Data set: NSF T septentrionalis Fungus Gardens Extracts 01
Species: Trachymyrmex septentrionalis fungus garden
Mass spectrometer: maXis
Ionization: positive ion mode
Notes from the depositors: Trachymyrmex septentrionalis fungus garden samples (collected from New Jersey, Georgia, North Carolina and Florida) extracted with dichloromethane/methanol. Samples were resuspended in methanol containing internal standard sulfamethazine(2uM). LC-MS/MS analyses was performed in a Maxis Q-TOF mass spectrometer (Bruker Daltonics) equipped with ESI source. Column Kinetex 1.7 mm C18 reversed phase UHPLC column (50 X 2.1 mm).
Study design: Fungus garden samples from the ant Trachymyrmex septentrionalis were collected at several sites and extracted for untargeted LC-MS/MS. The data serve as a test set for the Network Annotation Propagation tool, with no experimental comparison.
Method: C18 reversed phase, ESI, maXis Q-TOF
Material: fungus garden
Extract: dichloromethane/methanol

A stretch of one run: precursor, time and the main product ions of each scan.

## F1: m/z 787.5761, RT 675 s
787.5814:100 727.4803:49 785.5703:27 728.4939:23 367.2102:23 405.3516:23 784.5863:18 706.4905:18 351.2114:17 365.2264:15 438.3494:15 424.3619:14 433.2908:14 718.6170:14

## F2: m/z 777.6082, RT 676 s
777.6046:100 775.5905:75 184.0709:30 705.4999:29 759.5818:21 693.9955:18 353.2247:17 309.2788:16 775.6670:15 774.5581:15 694.9859:15 337.2358:14 457.4836:13 757.5939:12

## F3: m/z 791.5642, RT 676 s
789.5919:100 705.4960:56 733.5709:39 788.5889:31 787.5803:27 383.1345:25 423.3656:21 305.0900:19 445.3380:18 593.3860:17 351.2338:17 706.5134:16 579.3588:16 771.5525:14

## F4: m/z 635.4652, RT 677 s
635.4614:100 197.0796:54 633.4832:33 632.4719:7 195.0996:7 198.0900:7 420.2828:5 408.3736:4 181.0845:4 225.1125:4 328.3125:4 192.1059:4 632.6026:4 397.3427:4

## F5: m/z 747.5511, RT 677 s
705.4978:100 747.5570:50 579.3610:47 259.1664:37 453.2156:36 745.5405:33 706.4974:30 260.1747:17 257.1489:16 237.1846:14 580.3536:9 305.0928:9 209.1120:8 733.5732:8

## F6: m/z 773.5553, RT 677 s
771.5651:100 297.2831:72 437.3388:56 445.3532:42 759.5858:38 579.3576:29 706.5017:29 223.0942:29 221.1522:24 757.5684:23 536.3782:22 285.2593:21 309.2863:21 351.2133:21

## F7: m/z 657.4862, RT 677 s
657.4892:100 249.1119:41 419.4023:15 636.4716:14 619.4674:13 655.6381:11 503.3266:11 383.3466:10 606.6083:10 654.4636:10 655.5221:10 277.1774:9 278.2882:9 403.1106:8

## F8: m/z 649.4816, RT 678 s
211.0959:100 649.4785:76 241.1046:13 647.5041:10 647.7657:7 633.4814:7 591.5221:6 187.1487:5 483.2764:5 187.1046:5 461.4128:5 646.6273:4 228.1855:4 368.3322:4

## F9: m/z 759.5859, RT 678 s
759.5876:100 757.5776:59 705.5079:30 335.2169:25 194.9959:15 445.3463:14 233.1723:14 191.1746:13 263.0734:13 176.9943:12 299.0741:12 181.1310:12 303.1644:12 405.3613:12

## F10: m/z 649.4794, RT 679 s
649.4816:100 211.0938:86 647.4464:9 212.0997:9 647.6224:5 241.1021:4 378.3133:4 647.5455:4 407.3641:4 219.2124:3 245.2217:3 647.3560:3 647.5911:3 237.1020:3

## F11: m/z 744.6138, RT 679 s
237.1841:100 191.1796:75 741.4949:49 235.1665:41 203.1754:37 239.1979:34 177.1621:33 231.1804:30 223.1699:29 409.3937:28 421.3324:24 178.1651:23 261.1496:22 259.2451:20

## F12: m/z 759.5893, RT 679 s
759.5843:100 757.5726:53 705.5281:46 335.2212:23 184.0702:21 337.2101:21 221.1615:17 755.5478:17 299.0728:16 405.3564:15 203.1782:15 706.5075:14 575.4963:14 756.5969:13
